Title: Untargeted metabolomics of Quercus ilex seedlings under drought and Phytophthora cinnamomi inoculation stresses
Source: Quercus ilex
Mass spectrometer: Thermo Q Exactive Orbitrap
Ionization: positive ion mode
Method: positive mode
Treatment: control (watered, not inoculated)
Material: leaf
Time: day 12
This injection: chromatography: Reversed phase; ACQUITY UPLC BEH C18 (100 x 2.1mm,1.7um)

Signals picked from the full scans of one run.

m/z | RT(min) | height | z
319.136 | 3.22 | 1.2e6 | -
192.065 | 3.23 | 4.4e6 | -
289.125 | 3.23 | 3.1e6 | -
312.201 | 3.23 | 1.7e6 | -
309.058 | 3.23 | 1.2e6 | -
601.131 | 3.25 | 7.2e6 | 1
156.102 | 3.25 | 4.0e6 | 1
567.181 | 3.25 | 2.1e6 | 1
321.100 | 3.25 | 1.7e6 | -
396.259 | 3.25 | 1.3e6 | 1
123.044 | 3.25 | 1.3e6 | -
577.133 | 3.26 | 3.1e6 | -
539.186 | 3.26 | 2.8e6 | 1
578.140 | 3.26 | 2.1e6 | -
245.044 | 3.26 | 1.8e6 | 1
406.170 | 3.26 | 1.1e6 | -
211.130 | 3.28 | 8.4e6 | 1
206.175 | 3.28 | 6.9e6 | 1
188.164 | 3.28 | 4.4e6 | 1
234.206 | 3.28 | 3.5e6 | 1
107.085 | 3.28 | 3.2e6 | 1
171.138 | 3.28 | 2.8e6 | 1
109.101 | 3.28 | 2.4e6 | -
383.094 | 3.28 | 1.4e6 | -
465.157 | 3.29 | 6.2e6 | 1
129.054 | 3.30 | 3.1e6 | -
247.060 | 3.30 | 2.7e6 | 1
418.168 | 3.30 | 2.6e6 | -
165.054 | 3.30 | 2.0e6 | -
373.183 | 3.30 | 1.8e6 | 1
415.120 | 3.30 | 1.3e6 | -
361.110 | 3.32 | 7.3e6 | 1
157.083 | 3.32 | 4.7e6 | -
135.101 | 3.32 | 1.9e6 | -
377.141 | 3.32 | 1.7e6 | -
753.165 | 3.32 | 1.6e6 | 1
384.186 | 3.32 | 1.4e6 | -
169.122 | 3.32 | 1.2e6 | -
185.078 | 3.33 | 3.2e6 | 1
356.155 | 3.33 | 2.4e6 | -
